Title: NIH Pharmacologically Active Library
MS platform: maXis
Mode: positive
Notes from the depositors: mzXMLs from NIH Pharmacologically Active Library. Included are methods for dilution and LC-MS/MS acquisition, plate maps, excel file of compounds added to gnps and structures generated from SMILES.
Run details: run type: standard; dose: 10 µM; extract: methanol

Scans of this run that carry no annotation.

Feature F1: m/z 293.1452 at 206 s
121.040 = 100%
122.044 = 7%
130.063 = 6%
131.069 = 3%
145.077 = 8%
146.079 = 3%
156.070 = 8%
157.075 = 13%
158.084 = 33%
159.089 = 5%
171.091 = 18%
172.098 = 9%
173.108 = 70%
174.112 = 15%

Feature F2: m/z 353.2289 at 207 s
128.108 = 41%
150.094 = 39%
152.107 = 47%
154.122 = 65%
158.096 = 53%
158.116 = 26%
180.099 = 55%
181.107 = 35%
182.118 = 100%
184.110 = 34%
194.097 = 26%
195.107 = 27%
208.135 = 45%
220.111 = 45%

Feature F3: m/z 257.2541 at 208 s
107.088 = 43%
151.076 = 46%
157.081 = 67%
163.145 = 100%
164.149 = 49%
180.179 = 76%
184.113 = 49%
185.117 = 43%
185.903 = 45%
186.131 = 52%
199.095 = 62%
211.143 = 58%
216.928 = 46%
242.114 = 53%

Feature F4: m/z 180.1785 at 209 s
72.014 = 7%
91.057 = 10%
91.987 = 8%
97.972 = 8%
105.068 = 26%
106.078 = 7%
107.085 = 89%
108.090 = 33%
115.089 = 7%
121.102 = 10%
135.119 = 19%
163.148 = 100%
164.152 = 8%
178.149 = 8%

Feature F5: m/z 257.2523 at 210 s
107.088 = 21%
111.038 = 11%
113.964 = 16%
117.087 = 18%
142.963 = 5%
145.048 = 15%
163.148 = 100%
164.151 = 21%
171.108 = 21%
185.125 = 23%
191.962 = 17%
212.905 = 20%
212.937 = 25%
252.945 = 17%

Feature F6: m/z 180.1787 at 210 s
62.062 = 6%
91.055 = 31%
91.077 = 6%
93.066 = 9%
103.055 = 9%
105.070 = 18%
107.050 = 7%
107.086 = 94%
108.088 = 17%
121.103 = 10%
135.116 = 8%
163.031 = 7%
163.148 = 100%
164.151 = 19%

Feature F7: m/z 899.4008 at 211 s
239.267 = 9%
241.065 = 12%
314.748 = 11%
315.120 = 100%
316.131 = 54%
318.133 = 10%
333.134 = 31%
334.126 = 12%
444.153 = 13%
479.571 = 11%
504.026 = 10%
532.789 = 11%
595.690 = 10%
675.062 = 11%

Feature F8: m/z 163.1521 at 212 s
55.055 = 15%
91.055 = 63%
92.064 = 15%
93.061 = 12%
97.092 = 15%
105.071 = 85%
106.074 = 27%
107.086 = 100%
108.091 = 23%
109.103 = 12%
120.100 = 17%
121.099 = 27%
135.120 = 20%
148.982 = 12%

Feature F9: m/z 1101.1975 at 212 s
58.893 = 10%
86.110 = 11%
107.090 = 10%
163.149 = 67%
164.151 = 25%
175.882 = 8%
179.096 = 8%
180.175 = 100%
181.024 = 8%
181.083 = 8%
315.120 = 8%
491.813 = 8%
827.657 = 10%
828.265 = 10%

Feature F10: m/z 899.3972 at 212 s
113.907 = 8%
196.821 = 10%
205.048 = 8%
277.142 = 10%
287.853 = 10%
294.189 = 8%
315.121 = 100%
316.123 = 49%
334.130 = 9%
409.953 = 9%
454.876 = 12%
557.773 = 9%
628.730 = 8%
663.795 = 8%

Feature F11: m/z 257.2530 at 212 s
101.950 = 7%
105.071 = 8%
107.088 = 30%
108.093 = 6%
121.102 = 11%
155.931 = 6%
160.919 = 5%
163.149 = 100%
164.152 = 11%
164.950 = 6%
165.150 = 6%
180.173 = 17%
210.120 = 5%
224.137 = 5%

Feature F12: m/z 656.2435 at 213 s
153.126 = 24%
207.066 = 100%
275.019 = 27%
283.970 = 23%
285.983 = 26%
291.176 = 24%
299.018 = 23%
301.038 = 54%
302.030 = 24%
346.044 = 37%
363.158 = 23%
382.748 = 23%
383.036 = 34%
426.082 = 24%

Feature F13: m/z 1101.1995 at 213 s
52.969 = 14%
134.973 = 14%
163.149 = 81%
164.154 = 16%
165.147 = 11%
180.176 = 100%
181.178 = 30%
294.349 = 19%
557.773 = 11%
595.836 = 12%
742.674 = 13%
819.080 = 11%
819.820 = 14%
1074.505 = 10%

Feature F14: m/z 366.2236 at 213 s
116.978 = 33%
119.155 = 39%
144.080 = 32%
158.096 = 36%
163.152 = 43%
164.154 = 43%
194.133 = 36%
195.119 = 38%
200.110 = 33%
237.132 = 36%
306.115 = 33%
308.149 = 32%
339.213 = 100%
340.200 = 33%

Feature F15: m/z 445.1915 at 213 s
121.041 = 100%
145.049 = 20%
153.094 = 18%
157.084 = 18%
160.155 = 20%
172.099 = 43%
173.106 = 74%
185.073 = 18%
313.154 = 18%
341.229 = 18%
355.165 = 19%
357.168 = 34%
357.207 = 21%
357.371 = 28%

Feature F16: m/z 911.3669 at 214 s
107.968 = 24%
124.122 = 25%
134.998 = 26%
310.932 = 24%
422.144 = 24%
434.803 = 28%
551.255 = 84%
552.256 = 41%
671.284 = 100%
672.259 = 33%
672.272 = 25%
672.299 = 33%
792.303 = 37%
854.601 = 28%

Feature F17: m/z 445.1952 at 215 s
121.040 = 100%
144.060 = 34%
149.026 = 35%
157.074 = 38%
171.091 = 38%
172.099 = 62%
173.105 = 74%
185.073 = 56%
261.090 = 33%
284.124 = 38%
293.152 = 34%
340.141 = 38%
342.143 = 54%
357.174 = 65%

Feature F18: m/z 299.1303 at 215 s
110.879 = 9%
121.040 = 100%
122.041 = 15%
157.070 = 9%
158.083 = 25%
159.091 = 8%
171.090 = 12%
172.101 = 25%
173.111 = 23%
185.069 = 14%
187.093 = 8%
199.079 = 8%
254.266 = 9%
287.067 = 9%

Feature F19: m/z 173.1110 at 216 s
60.934 = 18%
64.886 = 16%
117.059 = 28%
118.062 = 29%
118.921 = 16%
130.066 = 52%
131.078 = 29%
141.053 = 17%
144.080 = 23%
156.967 = 19%
157.077 = 100%
158.078 = 62%
159.086 = 22%
171.092 = 23%

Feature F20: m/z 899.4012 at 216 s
144.151 = 1%
195.087 = 2%
215.810 = 1%
230.193 = 1%
248.300 = 1%
270.241 = 1%
314.826 = 2%
314.999 = 1%
315.121 = 100%
316.124 = 22%
317.129 = 2%
333.079 = 1%
333.131 = 17%
334.132 = 2%

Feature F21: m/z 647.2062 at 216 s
171.091 = 59%
172.102 = 34%
173.111 = 27%
182.105 = 23%
182.180 = 25%
200.965 = 44%
212.966 = 31%
253.047 = 38%
302.987 = 35%
355.060 = 100%
357.062 = 49%
373.070 = 28%
374.075 = 28%
375.073 = 54%

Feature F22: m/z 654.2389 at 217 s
156.152 = 27%
189.015 = 25%
191.073 = 27%
207.065 = 28%
287.013 = 30%
287.983 = 28%
291.174 = 27%
301.027 = 37%
303.037 = 100%
305.010 = 34%
346.053 = 52%
348.053 = 42%
361.162 = 32%
428.073 = 32%

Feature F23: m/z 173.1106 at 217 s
91.054 = 28%
92.898 = 29%
115.046 = 33%
118.067 = 36%
130.065 = 97%
132.084 = 29%
140.049 = 42%
142.064 = 33%
143.074 = 35%
145.078 = 38%
155.067 = 38%
156.069 = 69%
157.078 = 95%
158.084 = 100%

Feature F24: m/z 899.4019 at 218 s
133.983 = 8%
192.810 = 7%
263.944 = 9%
267.119 = 8%
295.097 = 8%
315.066 = 6%
315.120 = 100%
316.120 = 43%
333.072 = 8%
333.133 = 30%
334.133 = 14%
354.915 = 7%
508.778 = 7%
518.897 = 6%

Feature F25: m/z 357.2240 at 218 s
127.075 = 36%
144.082 = 93%
167.072 = 61%
170.092 = 37%
182.096 = 100%
193.088 = 80%
194.098 = 35%
208.112 = 95%
220.109 = 93%
222.097 = 34%
225.157 = 37%
236.106 = 35%
280.180 = 40%
325.194 = 43%

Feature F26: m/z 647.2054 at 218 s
95.036 = 30%
121.045 = 30%
172.089 = 24%
173.109 = 78%
182.093 = 27%
302.996 = 24%
308.154 = 29%
325.185 = 40%
355.062 = 44%
357.053 = 31%
357.217 = 100%
373.069 = 48%
382.833 = 28%
460.829 = 25%

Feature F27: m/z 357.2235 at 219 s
109.066 = 21%
144.078 = 61%
158.096 = 36%
167.072 = 47%
181.089 = 24%
182.096 = 100%
183.100 = 27%
193.086 = 25%
194.096 = 39%
207.108 = 25%
208.110 = 27%
220.112 = 22%
234.122 = 24%
236.104 = 29%

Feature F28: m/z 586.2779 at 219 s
117.868 = 21%
118.975 = 20%
121.068 = 24%
135.059 = 22%
162.978 = 23%
173.103 = 22%
200.006 = 23%
276.298 = 21%
278.044 = 22%
278.091 = 100%
279.094 = 22%
330.123 = 29%
360.130 = 21%
540.993 = 22%

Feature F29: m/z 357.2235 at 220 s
144.080 = 65%
145.084 = 30%
158.095 = 33%
167.075 = 36%
170.099 = 43%
181.088 = 30%
182.097 = 75%
193.089 = 49%
194.095 = 38%
207.106 = 39%
208.113 = 100%
233.117 = 27%
236.108 = 69%
236.146 = 37%

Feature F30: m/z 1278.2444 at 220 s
160.114 = 8%
182.100 = 9%
236.113 = 23%
241.078 = 9%
307.175 = 24%
308.163 = 50%
309.164 = 13%
325.184 = 22%
326.185 = 11%
357.215 = 100%
357.264 = 14%
358.220 = 47%
359.223 = 13%
973.474 = 8%

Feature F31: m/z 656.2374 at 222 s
211.148 = 35%
277.010 = 24%
287.984 = 23%
291.165 = 26%
301.035 = 45%
302.031 = 25%
303.024 = 49%
304.020 = 24%
304.043 = 31%
305.010 = 40%
346.057 = 87%
348.052 = 100%
426.083 = 26%
656.230 = 29%

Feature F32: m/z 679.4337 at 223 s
146.100 = 6%
184.123 = 6%
196.986 = 6%
197.117 = 7%
282.168 = 6%
288.925 = 7%
308.182 = 6%
326.210 = 6%
353.095 = 7%
353.223 = 100%
354.223 = 20%
460.240 = 6%
469.754 = 7%
478.395 = 6%

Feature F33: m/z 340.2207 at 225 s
106.067 = 46%
118.065 = 37%
144.082 = 48%
158.097 = 39%
170.095 = 40%
181.089 = 45%
182.096 = 100%
183.099 = 49%
184.120 = 47%
194.101 = 52%
208.110 = 47%
210.130 = 46%
222.135 = 40%
327.206 = 66%

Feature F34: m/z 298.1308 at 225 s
48.970 = 36%
72.932 = 34%
103.074 = 36%
116.112 = 36%
121.040 = 100%
123.023 = 39%
157.069 = 33%
175.112 = 33%
198.130 = 85%
202.114 = 31%
212.147 = 36%
223.050 = 53%
226.077 = 38%
263.104 = 30%

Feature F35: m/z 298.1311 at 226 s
102.091 = 41%
121.041 = 100%
122.038 = 39%
123.034 = 36%
130.054 = 36%
158.083 = 37%
171.085 = 33%
185.064 = 41%
185.107 = 86%
196.104 = 34%
198.133 = 39%
199.126 = 34%
214.922 = 34%
215.109 = 31%

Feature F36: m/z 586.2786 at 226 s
184.084 = 19%
211.068 = 24%
232.934 = 22%
234.079 = 32%
266.061 = 45%
278.090 = 100%
279.081 = 27%
330.113 = 37%
353.009 = 21%
356.897 = 23%
414.811 = 19%
454.842 = 24%
478.491 = 20%
513.882 = 26%

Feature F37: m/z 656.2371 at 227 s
207.069 = 69%
224.094 = 27%
277.013 = 21%
286.987 = 21%
291.165 = 19%
301.033 = 100%
303.029 = 71%
304.013 = 28%
305.012 = 58%
346.053 = 54%
347.060 = 26%
348.051 = 34%
383.036 = 21%
385.044 = 28%

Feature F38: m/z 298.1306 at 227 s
88.015 = 50%
97.010 = 39%
105.078 = 41%
121.041 = 100%
124.034 = 48%
136.992 = 41%
158.081 = 40%
165.071 = 41%
166.021 = 43%
171.088 = 66%
182.091 = 39%
183.101 = 41%
246.110 = 39%
296.111 = 42%

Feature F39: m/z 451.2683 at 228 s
130.066 = 21%
131.078 = 22%
132.073 = 26%
143.068 = 23%
172.003 = 37%
172.113 = 60%
173.116 = 91%
184.114 = 26%
185.825 = 24%
228.175 = 100%
230.196 = 25%
231.948 = 22%
266.905 = 21%
368.137 = 26%

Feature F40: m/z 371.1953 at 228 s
93.071 = 59%
121.043 = 59%
140.141 = 58%
144.084 = 73%
158.092 = 95%
170.072 = 81%
170.095 = 100%
171.106 = 70%
172.088 = 95%
174.087 = 81%
182.095 = 62%
194.083 = 86%
198.065 = 98%
217.204 = 62%

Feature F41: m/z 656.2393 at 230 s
207.069 = 69%
222.117 = 46%
259.988 = 27%
277.015 = 28%
285.983 = 27%
287.984 = 27%
291.172 = 28%
301.032 = 70%
302.035 = 25%
303.030 = 100%
305.010 = 40%
346.051 = 55%
348.053 = 73%
383.041 = 23%

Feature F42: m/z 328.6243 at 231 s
147.040 = 44%
152.061 = 30%
182.096 = 34%
190.059 = 30%
190.938 = 33%
196.110 = 30%
203.037 = 29%
205.070 = 28%
206.060 = 36%
211.144 = 100%
223.137 = 29%
257.884 = 32%
303.034 = 32%
305.007 = 52%

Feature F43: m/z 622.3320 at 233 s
96.900 = 25%
165.134 = 25%
181.142 = 23%
198.097 = 24%
222.057 = 100%
223.061 = 50%
237.104 = 69%
239.085 = 47%
314.151 = 50%
315.154 = 39%
319.114 = 29%
346.091 = 23%
351.132 = 41%
564.439 = 25%

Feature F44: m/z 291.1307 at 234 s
118.949 = 21%
121.040 = 100%
129.993 = 15%
130.065 = 16%
131.070 = 15%
133.086 = 14%
146.016 = 21%
156.070 = 47%
159.081 = 14%
169.076 = 18%
171.091 = 24%
172.102 = 16%
197.110 = 14%
227.135 = 14%

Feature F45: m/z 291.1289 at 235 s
104.081 = 18%
121.039 = 100%
121.101 = 19%
130.063 = 16%
131.064 = 16%
144.082 = 16%
156.071 = 36%
170.079 = 30%
171.092 = 28%
172.094 = 16%
173.111 = 16%
173.897 = 16%
254.184 = 18%
266.895 = 16%

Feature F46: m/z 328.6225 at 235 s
45.994 = 49%
95.092 = 48%
116.073 = 44%
121.037 = 44%
129.053 = 51%
138.129 = 82%
144.080 = 46%
158.096 = 44%
180.077 = 61%
194.083 = 42%
207.072 = 100%
211.151 = 75%
212.139 = 65%
236.107 = 43%

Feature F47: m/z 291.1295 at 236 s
121.040 = 39%
130.068 = 33%
150.043 = 14%
156.069 = 100%
157.065 = 12%
158.083 = 11%
170.085 = 13%
171.091 = 43%
171.995 = 11%
172.128 = 11%
173.093 = 13%
190.067 = 11%
201.020 = 12%
209.129 = 14%

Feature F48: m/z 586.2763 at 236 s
165.874 = 7%
210.163 = 7%
234.079 = 7%
235.082 = 8%
266.069 = 9%
266.073 = 11%
267.038 = 7%
278.092 = 100%
279.095 = 27%
280.094 = 11%
330.121 = 14%
358.122 = 10%
359.124 = 7%
485.267 = 7%

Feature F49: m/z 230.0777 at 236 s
83.938 = 28%
113.040 = 33%
116.048 = 30%
133.026 = 34%
134.955 = 15%
144.010 = 39%
149.096 = 39%
152.059 = 29%
166.077 = 35%
178.074 = 26%
193.083 = 38%
193.088 = 31%
194.097 = 100%
195.099 = 23%

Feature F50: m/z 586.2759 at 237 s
233.070 = 2%
234.077 = 2%
235.085 = 2%
266.070 = 10%
267.071 = 2%
278.093 = 100%
279.095 = 15%
280.099 = 1%
330.121 = 6%
358.119 = 3%

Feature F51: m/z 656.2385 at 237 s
207.067 = 84%
208.070 = 28%
211.147 = 27%
221.107 = 27%
285.984 = 50%
287.987 = 34%
301.032 = 91%
303.023 = 82%
305.012 = 53%
346.053 = 99%
347.059 = 38%
348.052 = 100%
385.033 = 40%
428.076 = 32%

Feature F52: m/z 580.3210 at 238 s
171.106 = 26%
185.074 = 27%
189.119 = 21%
211.143 = 27%
212.070 = 100%
213.076 = 30%
227.110 = 33%
265.126 = 22%
272.139 = 28%
273.135 = 22%
278.074 = 25%
352.173 = 22%
377.451 = 28%
451.482 = 22%

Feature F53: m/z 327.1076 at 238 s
94.030 = 36%
121.038 = 77%
155.062 = 32%
159.081 = 32%
172.099 = 100%
191.951 = 35%
207.073 = 31%
207.093 = 69%
211.148 = 100%
211.895 = 34%
234.123 = 34%
285.986 = 39%
287.983 = 35%
301.035 = 49%

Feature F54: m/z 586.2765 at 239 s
207.088 = 2%
234.078 = 7%
235.085 = 2%
236.087 = 2%
238.074 = 2%
266.069 = 13%
267.070 = 2%
278.093 = 100%
279.095 = 19%
280.099 = 3%
330.120 = 5%
331.123 = 2%
358.115 = 6%
359.142 = 2%

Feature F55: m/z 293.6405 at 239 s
121.038 = 100%
139.001 = 28%
141.949 = 29%
145.064 = 29%
154.068 = 27%
158.083 = 27%
164.971 = 26%
165.073 = 26%
173.110 = 29%
183.154 = 39%
194.885 = 27%
236.015 = 29%
268.099 = 26%
278.095 = 66%

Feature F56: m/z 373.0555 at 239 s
70.030 = 14%
121.040 = 100%
155.025 = 19%
157.081 = 15%
160.992 = 16%
164.031 = 17%
172.098 = 53%
173.108 = 17%
174.118 = 19%
206.930 = 17%
207.102 = 17%
236.970 = 17%
237.991 = 14%
253.009 = 29%

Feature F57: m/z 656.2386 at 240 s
206.059 = 47%
207.067 = 100%
222.114 = 25%
224.093 = 23%
285.988 = 32%
287.985 = 41%
291.170 = 22%
301.031 = 76%
302.038 = 23%
303.029 = 88%
305.014 = 61%
346.054 = 79%
348.053 = 70%
349.057 = 27%

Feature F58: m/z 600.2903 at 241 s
96.120 = 24%
208.091 = 24%
234.081 = 53%
235.082 = 28%
266.069 = 100%
267.070 = 39%
278.093 = 39%
329.114 = 24%
330.124 = 65%
331.124 = 30%
358.117 = 83%
359.120 = 37%
397.798 = 28%
540.261 = 43%

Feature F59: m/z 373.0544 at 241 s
110.042 = 11%
113.137 = 10%
121.041 = 50%
122.042 = 11%
134.971 = 10%
151.147 = 11%
157.069 = 12%
170.014 = 12%
170.081 = 16%
171.095 = 32%
172.100 = 100%
173.100 = 24%
253.012 = 25%
284.957 = 12%

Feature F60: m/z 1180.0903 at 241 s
184.052 = 16%
218.085 = 24%
223.053 = 18%
259.055 = 100%
260.051 = 18%
262.056 = 20%
263.204 = 19%
447.890 = 17%
553.359 = 18%
582.757 = 21%
743.304 = 20%
771.987 = 18%
943.988 = 27%
956.528 = 19%

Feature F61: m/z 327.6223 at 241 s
168.084 = 45%
185.158 = 56%
186.099 = 50%
206.074 = 52%
207.069 = 86%
209.829 = 48%
211.138 = 100%
220.103 = 52%
221.101 = 89%
222.104 = 88%
259.992 = 83%
261.142 = 54%
299.979 = 46%
317.048 = 47%

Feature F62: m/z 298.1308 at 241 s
97.012 = 12%
115.012 = 13%
121.040 = 100%
121.103 = 25%
158.079 = 18%
158.930 = 13%
170.004 = 13%
172.100 = 16%
173.106 = 18%
178.083 = 12%
186.093 = 14%
201.057 = 13%
239.033 = 13%
266.070 = 19%

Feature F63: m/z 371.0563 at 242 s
90.039 = 19%
121.039 = 79%
122.044 = 20%
130.937 = 19%
137.039 = 24%
144.087 = 17%
170.952 = 17%
171.092 = 23%
172.102 = 100%
196.972 = 16%
208.117 = 21%
251.021 = 17%
311.199 = 17%
347.055 = 20%

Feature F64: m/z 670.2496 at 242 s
157.054 = 20%
206.063 = 34%
207.067 = 100%
209.126 = 38%
222.118 = 40%
301.028 = 22%
303.036 = 34%
305.012 = 29%
316.003 = 20%
360.018 = 30%
366.843 = 19%
454.833 = 21%
593.169 = 19%
594.200 = 19%

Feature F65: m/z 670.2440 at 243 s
206.059 = 80%
207.066 = 100%
221.102 = 56%
225.161 = 59%
276.157 = 73%
286.013 = 44%
291.172 = 82%
291.206 = 36%
301.038 = 63%
303.030 = 59%
357.055 = 47%
360.016 = 51%
367.072 = 50%
424.072 = 40%

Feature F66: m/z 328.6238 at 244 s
114.090 = 30%
171.093 = 61%
172.941 = 33%
179.066 = 40%
198.837 = 30%
200.060 = 42%
207.070 = 73%
211.142 = 100%
212.148 = 30%
221.108 = 44%
222.117 = 49%
298.094 = 39%
303.023 = 47%
305.010 = 42%

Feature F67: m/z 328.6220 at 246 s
99.011 = 33%
105.849 = 31%
138.123 = 47%
207.067 = 83%
207.087 = 47%
208.075 = 45%
211.144 = 100%
212.149 = 45%
221.117 = 41%
256.863 = 33%
285.995 = 39%
287.989 = 62%
301.041 = 32%
303.017 = 33%

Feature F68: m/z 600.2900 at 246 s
153.035 = 38%
230.776 = 30%
241.143 = 29%
278.089 = 61%
280.083 = 40%
286.043 = 28%
292.018 = 28%
292.108 = 100%
292.907 = 28%
293.110 = 45%
319.117 = 29%
332.114 = 29%
358.026 = 30%
598.297 = 31%

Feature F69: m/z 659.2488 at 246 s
206.059 = 11%
207.067 = 51%
208.072 = 16%
211.144 = 11%
259.988 = 19%
287.984 = 20%
303.030 = 71%
304.034 = 17%
305.010 = 48%
348.054 = 100%
349.055 = 16%
357.044 = 15%
385.032 = 18%
428.074 = 13%

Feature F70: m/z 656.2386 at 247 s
206.060 = 32%
207.067 = 100%
211.145 = 22%
222.115 = 31%
285.986 = 32%
287.984 = 28%
291.169 = 21%
301.033 = 76%
302.036 = 20%
303.027 = 59%
304.033 = 21%
305.011 = 62%
346.055 = 84%
348.053 = 81%

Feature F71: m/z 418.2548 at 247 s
112.881 = 22%
121.042 = 54%
130.061 = 24%
142.001 = 23%
150.089 = 22%
155.051 = 100%
158.913 = 21%
179.120 = 23%
191.968 = 21%
203.066 = 21%
211.151 = 22%
226.125 = 23%
228.978 = 30%
248.189 = 21%

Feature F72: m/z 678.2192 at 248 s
105.876 = 32%
107.964 = 34%
173.088 = 33%
230.840 = 34%
265.155 = 33%
304.168 = 38%
351.791 = 35%
367.343 = 43%
368.031 = 100%
370.033 = 46%
371.042 = 51%
374.161 = 39%
376.191 = 66%
676.361 = 34%

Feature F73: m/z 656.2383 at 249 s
206.060 = 30%
207.068 = 100%
221.108 = 23%
222.114 = 31%
224.093 = 24%
277.014 = 21%
285.984 = 33%
287.983 = 32%
291.168 = 28%
301.033 = 94%
303.028 = 83%
305.011 = 82%
346.055 = 76%
348.052 = 80%

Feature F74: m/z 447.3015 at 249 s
116.932 = 61%
116.958 = 55%
162.861 = 68%
188.979 = 61%
221.084 = 64%
240.929 = 55%
246.825 = 67%
287.988 = 64%
289.087 = 65%
304.842 = 53%
334.996 = 56%
347.244 = 64%
363.204 = 55%
440.035 = 100%

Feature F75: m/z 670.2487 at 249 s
181.132 = 38%
207.066 = 100%
222.111 = 32%
259.995 = 39%
285.984 = 39%
287.980 = 31%
291.180 = 34%
299.025 = 31%
301.030 = 57%
303.025 = 55%
327.017 = 51%
383.038 = 41%
426.083 = 52%
428.081 = 42%

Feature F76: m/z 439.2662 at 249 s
85.986 = 23%
117.057 = 23%
118.067 = 28%
132.084 = 24%
158.950 = 22%
162.126 = 25%
168.047 = 26%
174.105 = 26%
216.177 = 100%
217.175 = 63%
226.955 = 27%
245.146 = 26%
302.172 = 23%
385.236 = 24%

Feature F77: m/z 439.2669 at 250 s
78.112 = 16%
116.107 = 13%
117.068 = 13%
132.075 = 13%
143.011 = 15%
144.076 = 21%
158.095 = 12%
159.106 = 16%
162.130 = 13%
173.113 = 14%
216.174 = 100%
217.177 = 25%
349.852 = 12%
403.107 = 14%

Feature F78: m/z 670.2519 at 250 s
183.153 = 36%
207.072 = 94%
208.068 = 40%
211.140 = 45%
221.111 = 28%
299.015 = 57%
301.033 = 74%
303.027 = 100%
304.045 = 42%
355.044 = 47%
360.011 = 32%
426.073 = 39%
428.076 = 27%
639.206 = 29%

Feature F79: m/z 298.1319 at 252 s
97.011 = 34%
123.025 = 100%
124.035 = 74%
127.050 = 14%
129.070 = 27%
155.079 = 30%
157.067 = 48%
165.070 = 33%
178.077 = 32%
183.078 = 31%
206.073 = 14%
211.060 = 15%
221.041 = 25%
239.050 = 22%

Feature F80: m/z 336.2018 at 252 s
63.078 = 32%
107.954 = 31%
119.003 = 41%
123.025 = 32%
128.062 = 66%
129.068 = 100%
133.100 = 38%
174.836 = 37%
181.099 = 32%
184.100 = 35%
207.068 = 36%
212.149 = 32%
274.149 = 37%
324.215 = 33%

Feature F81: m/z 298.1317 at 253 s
75.925 = 32%
91.059 = 30%
115.054 = 29%
121.038 = 41%
123.028 = 85%
124.035 = 100%
128.065 = 45%
129.070 = 53%
155.081 = 72%
167.084 = 49%
183.077 = 33%
221.041 = 67%
226.057 = 32%
239.050 = 42%

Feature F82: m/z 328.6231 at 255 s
180.078 = 13%
181.084 = 14%
183.151 = 19%
191.073 = 16%
206.064 = 21%
207.070 = 65%
211.144 = 100%
212.148 = 13%
221.108 = 39%
222.114 = 21%
257.990 = 21%
259.988 = 21%
269.999 = 15%
303.030 = 19%

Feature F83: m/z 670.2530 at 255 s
181.137 = 71%
207.069 = 100%
208.066 = 72%
249.104 = 60%
277.017 = 51%
291.170 = 49%
301.036 = 66%
302.037 = 69%
303.029 = 42%
329.023 = 45%
355.031 = 52%
426.076 = 65%
428.064 = 44%
429.071 = 51%

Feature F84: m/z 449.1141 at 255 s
79.050 = 21%
179.064 = 17%
196.110 = 18%
230.121 = 17%
256.019 = 21%
257.016 = 18%
273.780 = 17%
274.028 = 100%
276.028 = 48%
284.021 = 33%
286.020 = 30%
323.230 = 22%
372.949 = 21%
430.094 = 26%

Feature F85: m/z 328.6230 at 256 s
98.061 = 30%
178.067 = 30%
180.074 = 25%
183.147 = 31%
206.062 = 24%
207.067 = 69%
207.090 = 41%
211.144 = 100%
221.108 = 46%
222.114 = 47%
257.992 = 32%
259.990 = 44%
301.035 = 30%
303.031 = 33%

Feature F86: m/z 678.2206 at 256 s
122.974 = 23%
251.136 = 29%
274.010 = 25%
324.995 = 50%
326.986 = 26%
346.177 = 30%
368.040 = 73%
370.032 = 100%
376.188 = 47%
407.029 = 22%
438.076 = 26%
564.146 = 22%
635.170 = 27%
676.234 = 28%

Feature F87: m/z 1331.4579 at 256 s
331.169 = 17%
348.176 = 16%
368.036 = 100%
369.037 = 32%
370.033 = 76%
371.045 = 30%
374.167 = 12%
376.182 = 12%
438.085 = 11%
675.544 = 10%
676.214 = 36%
677.204 = 11%
678.204 = 46%
679.198 = 9%

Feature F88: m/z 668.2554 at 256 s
178.066 = 23%
207.069 = 100%
225.160 = 32%
285.991 = 34%
291.173 = 30%
301.029 = 48%
302.040 = 29%
303.032 = 60%
304.031 = 24%
329.029 = 24%
357.045 = 31%
385.034 = 45%
442.151 = 21%
638.219 = 25%

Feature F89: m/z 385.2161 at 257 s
106.066 = 32%
152.063 = 8%
167.081 = 7%
180.037 = 9%
182.123 = 7%
194.096 = 100%
195.098 = 17%
202.109 = 8%
232.937 = 8%
249.912 = 7%
268.866 = 8%
285.125 = 8%
306.122 = 8%
319.096 = 8%

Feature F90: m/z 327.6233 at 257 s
138.129 = 43%
155.155 = 21%
191.072 = 20%
193.086 = 23%
195.089 = 20%
207.066 = 66%
211.143 = 100%
221.104 = 31%
222.114 = 36%
257.992 = 20%
259.004 = 22%
259.991 = 20%
285.995 = 20%
301.030 = 23%

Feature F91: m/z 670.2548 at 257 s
152.067 = 37%
207.066 = 84%
210.135 = 29%
211.143 = 31%
275.014 = 38%
285.990 = 35%
301.031 = 34%
303.029 = 100%
329.029 = 26%
331.028 = 32%
383.036 = 40%
385.038 = 38%
428.074 = 33%
668.249 = 32%
